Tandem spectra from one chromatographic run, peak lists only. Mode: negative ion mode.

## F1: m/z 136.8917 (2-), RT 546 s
Other peaks [below 15%] | 78.9185, 93.0344, 93.0457, 99.9258
Main peaks [above 15% of base peak] | 136.8918

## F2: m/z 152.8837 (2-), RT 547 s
Other peaks [below 15%] | 78.9587, 94.9807
Main peaks [above 15% of base peak] | 92.9279, 94.9250

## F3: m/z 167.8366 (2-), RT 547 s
Other peaks [below 15%] | 138.0560, 140.0597
Main peaks [above 15% of base peak] | 132.8679, 167.8368

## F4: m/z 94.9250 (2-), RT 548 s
Other peaks [below 15%] | 79.9570
Main peaks [above 15% of base peak] | 94.9250

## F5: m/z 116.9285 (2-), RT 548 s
Other peaks [below 15%] | 59.0133, 73.0291, 99.9258
Main peaks [above 15% of base peak] | 116.9286

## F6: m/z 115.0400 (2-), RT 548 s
Other peaks [below 15%] | 85.0293, 97.0295, 97.9313, 113.0244
Main peaks [above 15% of base peak] | 69.0341, 71.0134, 71.0498, 115.0401

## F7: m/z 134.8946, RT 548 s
Other peaks [below 15%] | 99.9256
Main peaks [above 15% of base peak] | 134.8947

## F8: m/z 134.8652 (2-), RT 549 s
Other peaks [below 15%] | 99.9258
Main peaks [above 15% of base peak] | 134.8655

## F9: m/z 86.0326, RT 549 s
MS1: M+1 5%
Other peaks [below 15%] | 58.9955, 63.0128
Main peaks [above 15% of base peak] | 86.0327

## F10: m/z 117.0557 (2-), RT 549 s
Main peaks [above 15% of base peak] | 59.0133, 73.0291, 99.9258, 117.0557

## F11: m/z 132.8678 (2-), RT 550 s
Other peaks [below 15%] | 75.0083
Main peaks [above 15% of base peak] | 132.8679

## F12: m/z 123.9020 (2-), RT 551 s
Other peaks [below 15%] | 79.9570
Main peaks [above 15% of base peak] | 123.9020

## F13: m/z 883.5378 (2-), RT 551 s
Other peaks [below 15%] | 96.9695, 255.2330, 259.0222, 259.2430, 283.2642, 297.0381, 315.0484, 329.2485
Main peaks [above 15% of base peak] | 78.9587, 152.9959, 223.0013, 241.0119, 281.2485, 303.2330

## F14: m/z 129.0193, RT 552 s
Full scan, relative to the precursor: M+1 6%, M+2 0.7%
Other peaks [below 15%] | 129.0194
Main peaks [above 15% of base peak] | 85.0293

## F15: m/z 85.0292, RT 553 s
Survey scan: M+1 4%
Other peaks [below 15%] | 84.9510
Main peaks [above 15% of base peak] | 85.0293

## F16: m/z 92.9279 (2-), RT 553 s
Other peaks [below 15%] | 93.0344
Main peaks [above 15% of base peak] | 92.9279

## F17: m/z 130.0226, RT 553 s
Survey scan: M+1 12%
Other peaks [below 15%] | 130.0227
Main peaks [above 15% of base peak] | 85.0293, 86.0327

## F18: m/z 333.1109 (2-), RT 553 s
Other peaks [below 15%] | 91.6307, 92.9278, 94.9249, 104.2987, 158.9647, 168.4549, 169.3305, 205.4172, 208.5934, 230.1711, 346.2006
Main peaks [above 15% of base peak] | 74.0066, 152.9956, 192.0491

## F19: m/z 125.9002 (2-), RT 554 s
Other peaks [below 15%] | 125.9288, 126.0277
Main peaks [above 15% of base peak] | 125.8998

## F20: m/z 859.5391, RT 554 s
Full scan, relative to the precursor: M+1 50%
Other peaks [below 15%] | 96.9696, 256.2362, 259.0222, 277.2171, 283.2642, 297.0380
Main peaks [above 15% of base peak] | 78.9587, 152.9959, 223.0013, 241.0119, 255.2328, 279.2329, 281.2485, 305.2490

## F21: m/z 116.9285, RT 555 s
Other peaks [below 15%] | 59.0133, 73.0291, 99.9258
Main peaks [above 15% of base peak] | 116.9285

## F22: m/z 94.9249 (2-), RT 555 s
Other peaks [below 15%] | 79.9570
Main peaks [above 15% of base peak] | 94.9250

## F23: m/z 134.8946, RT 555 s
Other peaks [below 15%] | 99.9257
Main peaks [above 15% of base peak] | 134.8947

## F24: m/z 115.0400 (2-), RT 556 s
Other peaks [below 15%] | 97.0295, 97.9313, 113.0243
Main peaks [above 15% of base peak] | 69.0341, 71.0134, 71.0498, 115.0400

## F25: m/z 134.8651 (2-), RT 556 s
Other peaks [below 15%] | 99.9257
Main peaks [above 15% of base peak] | 134.8654

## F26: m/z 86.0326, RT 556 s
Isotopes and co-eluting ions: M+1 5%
Other peaks [below 15%] | 81.9360
Main peaks [above 15% of base peak] | 86.0326

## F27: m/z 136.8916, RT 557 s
Other peaks [below 15%] | 78.9185, 93.0345, 93.0457, 99.9258
Main peaks [above 15% of base peak] | 136.8918

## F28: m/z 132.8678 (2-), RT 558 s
Other peaks [below 15%] | 132.9002, 133.0507
Main peaks [above 15% of base peak] | 132.8679

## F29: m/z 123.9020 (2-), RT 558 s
Other peaks [below 15%] | 79.9570
Main peaks [above 15% of base peak] | 123.9021

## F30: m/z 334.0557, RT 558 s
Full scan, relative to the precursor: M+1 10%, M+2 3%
Other peaks [below 15%] | 75.0099, 77.0227, 81.1019, 127.9791, 134.0473, 192.0490, 193.0521, 258.7536, 261.8256, 263.2457, 316.9446, 324.3094
Main peaks [above 15% of base peak] | 74.0066, 124.0073

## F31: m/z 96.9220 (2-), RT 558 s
Other peaks [below 15%] | 78.9587, 81.9528
Main peaks [above 15% of base peak] | 96.9221

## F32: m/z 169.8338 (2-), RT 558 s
Main peaks [above 15% of base peak] | 132.8679, 134.8654, 169.8341

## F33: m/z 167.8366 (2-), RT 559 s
Other peaks [below 15%] | 140.0606
Main peaks [above 15% of base peak] | 132.8679, 167.8367

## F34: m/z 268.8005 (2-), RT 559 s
Other peaks [below 15%] | 150.8866, 152.8837
Main peaks [above 15% of base peak] | 92.9279, 94.9250

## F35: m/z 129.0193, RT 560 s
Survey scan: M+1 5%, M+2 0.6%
Other peaks [below 15%] | 129.0194
Main peaks [above 15% of base peak] | 85.0293

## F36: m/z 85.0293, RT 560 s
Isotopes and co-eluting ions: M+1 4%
Other peaks [below 15%] | 84.9510
Main peaks [above 15% of base peak] | 85.0293

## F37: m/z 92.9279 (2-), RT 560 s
Main peaks [above 15% of base peak] | 92.9279

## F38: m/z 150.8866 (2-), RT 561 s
Other peaks [below 15%] | 80.9649, 107.0501
Main peaks [above 15% of base peak] | 92.9279

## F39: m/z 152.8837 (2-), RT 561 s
Other peaks [below 15%] | 78.9586, 94.9807
Main peaks [above 15% of base peak] | 92.9279, 94.9250

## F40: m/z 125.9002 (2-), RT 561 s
Other peaks [below 15%] | 125.9288
Main peaks [above 15% of base peak] | 125.8998

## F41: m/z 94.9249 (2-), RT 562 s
Other peaks [below 15%] | 76.9697
Main peaks [above 15% of base peak] | 79.9571, 94.9250

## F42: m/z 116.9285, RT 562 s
Other peaks [below 15%] | 59.0133, 71.0498, 73.0291, 99.9258
Main peaks [above 15% of base peak] | 116.9285

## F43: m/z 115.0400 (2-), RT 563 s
Other peaks [below 15%] | 85.0292, 97.0294, 97.9312, 113.0243
Main peaks [above 15% of base peak] | 69.0341, 71.0134, 71.0498, 115.0400

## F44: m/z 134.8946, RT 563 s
Other peaks [below 15%] | 99.9257
Main peaks [above 15% of base peak] | 134.8946

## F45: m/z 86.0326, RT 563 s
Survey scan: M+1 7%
Main peaks [above 15% of base peak] | 86.0326

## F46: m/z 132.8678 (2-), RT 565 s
Other peaks [below 15%] | 75.0084
Main peaks [above 15% of base peak] | 132.8679

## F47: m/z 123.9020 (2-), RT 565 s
Other peaks [below 15%] | 79.9570
Main peaks [above 15% of base peak] | 123.9020

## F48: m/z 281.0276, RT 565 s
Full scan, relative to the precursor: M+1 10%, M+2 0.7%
Other peaks [below 15%] | 151.0013
Main peaks [above 15% of base peak] | 85.0293, 129.0194

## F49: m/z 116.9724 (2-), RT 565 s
Main peaks [above 15% of base peak] | 59.0133, 73.0291, 99.9258

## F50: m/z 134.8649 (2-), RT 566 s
Other peaks [below 15%] | 99.9257
Main peaks [above 15% of base peak] | 134.8654

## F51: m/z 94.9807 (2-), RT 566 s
Other peaks [below 15%] | 76.9697
Main peaks [above 15% of base peak] | 79.9570, 94.9807

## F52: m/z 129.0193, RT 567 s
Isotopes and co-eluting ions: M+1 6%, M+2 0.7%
Other peaks [below 15%] | 129.0193
Main peaks [above 15% of base peak] | 85.0293

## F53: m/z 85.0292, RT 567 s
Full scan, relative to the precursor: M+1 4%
Other peaks [below 15%] | 84.9510
Main peaks [above 15% of base peak] | 85.0293

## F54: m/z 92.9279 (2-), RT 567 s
Other peaks [below 15%] | 93.0345, 93.0458
Main peaks [above 15% of base peak] | 92.9279

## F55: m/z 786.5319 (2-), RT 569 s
Other peaks [below 15%] | 96.9696, 417.2416, 435.2522
Main peaks [above 15% of base peak] | 78.9587, 152.9959, 279.2329, 281.2485, 283.2641

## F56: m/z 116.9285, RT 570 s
Other peaks [below 15%] | 59.0133, 73.0291, 99.9258
Main peaks [above 15% of base peak] | 116.9285

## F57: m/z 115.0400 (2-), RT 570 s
Other peaks [below 15%] | 97.0294, 97.9313, 113.0244
Main peaks [above 15% of base peak] | 69.0341, 71.0134, 71.0498, 115.0401

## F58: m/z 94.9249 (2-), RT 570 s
Other peaks [below 15%] | 76.9697
Main peaks [above 15% of base peak] | 79.9570, 94.9250

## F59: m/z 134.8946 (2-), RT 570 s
Other peaks [below 15%] | 99.9257
Main peaks [above 15% of base peak] | 134.8946

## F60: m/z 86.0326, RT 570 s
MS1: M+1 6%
Main peaks [above 15% of base peak] | 86.0326

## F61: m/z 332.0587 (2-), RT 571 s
Main peaks [above 15% of base peak] | 65.4294, 69.6461, 74.0064, 77.8523, 79.3766, 120.3903, 121.4613, 176.1062, 188.6924, 190.3425, 204.3982, 205.0019, 301.4207, 335.0882

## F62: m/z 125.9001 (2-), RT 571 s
Other peaks [below 15%] | 125.9288
Main peaks [above 15% of base peak] | 125.8998

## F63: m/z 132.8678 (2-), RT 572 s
Other peaks [below 15%] | 75.0084
Main peaks [above 15% of base peak] | 132.8678

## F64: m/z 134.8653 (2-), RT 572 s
Other peaks [below 15%] | 99.9257
Main peaks [above 15% of base peak] | 134.8654

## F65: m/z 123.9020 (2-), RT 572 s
Other peaks [below 15%] | 79.9570
Main peaks [above 15% of base peak] | 123.9020

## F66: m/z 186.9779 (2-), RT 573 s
Main peaks [above 15% of base peak] | 85.0293, 125.0971, 129.0194

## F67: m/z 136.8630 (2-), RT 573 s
Other peaks [below 15%] | 93.0345, 93.0457, 99.9257
Main peaks [above 15% of base peak] | 136.8628

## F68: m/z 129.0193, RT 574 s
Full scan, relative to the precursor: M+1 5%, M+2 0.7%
Other peaks [below 15%] | 129.0194
Main peaks [above 15% of base peak] | 85.0293

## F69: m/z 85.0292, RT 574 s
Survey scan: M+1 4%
Other peaks [below 15%] | 68.9556
Main peaks [above 15% of base peak] | 85.0293

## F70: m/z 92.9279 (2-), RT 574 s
Other peaks [below 15%] | 93.0344, 93.0457
Main peaks [above 15% of base peak] | 92.9279

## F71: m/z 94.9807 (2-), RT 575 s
Other peaks [below 15%] | 76.9697
Main peaks [above 15% of base peak] | 79.9570, 94.9807

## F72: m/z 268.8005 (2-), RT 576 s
Other peaks [below 15%] | 116.9286, 150.8867, 151.0013, 152.8838
Main peaks [above 15% of base peak] | 92.9279, 94.9250

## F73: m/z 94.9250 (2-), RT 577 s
Other peaks [below 15%] | 76.9697
Main peaks [above 15% of base peak] | 79.9570, 94.9250

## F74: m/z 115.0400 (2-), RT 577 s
Other peaks [below 15%] | 97.0294, 97.9312, 113.0246
Main peaks [above 15% of base peak] | 69.0341, 71.0134, 71.0498, 115.0400

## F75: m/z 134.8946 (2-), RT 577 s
Other peaks [below 15%] | 99.9257
Main peaks [above 15% of base peak] | 134.8946

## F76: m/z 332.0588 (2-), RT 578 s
Main peaks [above 15% of base peak] | 77.4571, 94.9253, 107.3846, 121.7555, 128.2820, 134.0473, 139.9021, 148.6949, 176.2256, 229.3199, 266.9894, 280.0972, 324.7353, 354.3745

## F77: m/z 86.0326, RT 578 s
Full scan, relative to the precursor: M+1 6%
Other peaks [below 15%] | 66.9689
Main peaks [above 15% of base peak] | 86.0326

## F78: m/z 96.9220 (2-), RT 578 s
Other peaks [below 15%] | 69.0341, 78.9587, 79.0549, 81.0343, 81.9529, 105.4154
Main peaks [above 15% of base peak] | 96.9221

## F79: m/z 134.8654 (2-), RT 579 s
Other peaks [below 15%] | 99.9258
Main peaks [above 15% of base peak] | 134.8654

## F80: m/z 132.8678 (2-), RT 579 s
Other peaks [below 15%] | 75.0084
Main peaks [above 15% of base peak] | 132.8679

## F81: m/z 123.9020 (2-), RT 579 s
Other peaks [below 15%] | 79.9570
Main peaks [above 15% of base peak] | 123.9021

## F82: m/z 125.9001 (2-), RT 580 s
Other peaks [below 15%] | 56.9798
Main peaks [above 15% of base peak] | 125.8998

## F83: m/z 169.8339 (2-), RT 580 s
Main peaks [above 15% of base peak] | 132.8679, 134.8654, 169.8342

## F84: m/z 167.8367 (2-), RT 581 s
Main peaks [above 15% of base peak] | 132.8679, 167.8367

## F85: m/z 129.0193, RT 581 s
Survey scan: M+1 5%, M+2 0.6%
Other peaks [below 15%] | 129.0194
Main peaks [above 15% of base peak] | 85.0293

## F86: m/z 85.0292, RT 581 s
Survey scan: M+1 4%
Other peaks [below 15%] | 73.0170
Main peaks [above 15% of base peak] | 85.0293

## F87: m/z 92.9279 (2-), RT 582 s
Other peaks [below 15%] | 93.0345
Main peaks [above 15% of base peak] | 92.9279

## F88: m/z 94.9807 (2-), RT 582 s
Main peaks [above 15% of base peak] | 79.9571, 94.9807

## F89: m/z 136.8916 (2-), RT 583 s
Other peaks [below 15%] | 93.0346, 93.0457, 99.9257
Main peaks [above 15% of base peak] | 136.8918

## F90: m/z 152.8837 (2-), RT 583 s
Main peaks [above 15% of base peak] | 92.9279, 94.9250, 94.9807

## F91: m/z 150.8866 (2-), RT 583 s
Main peaks [above 15% of base peak] | 92.9279

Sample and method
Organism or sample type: Mus musculus
Instrument: Thermo Exactive Plus Orbitrap
Method: HILIC, negative mode
Genotype: wild type
Treatment: cystine starvation plus LPS
Material: bone marrow-derived macrophages
Time: 9 h
Run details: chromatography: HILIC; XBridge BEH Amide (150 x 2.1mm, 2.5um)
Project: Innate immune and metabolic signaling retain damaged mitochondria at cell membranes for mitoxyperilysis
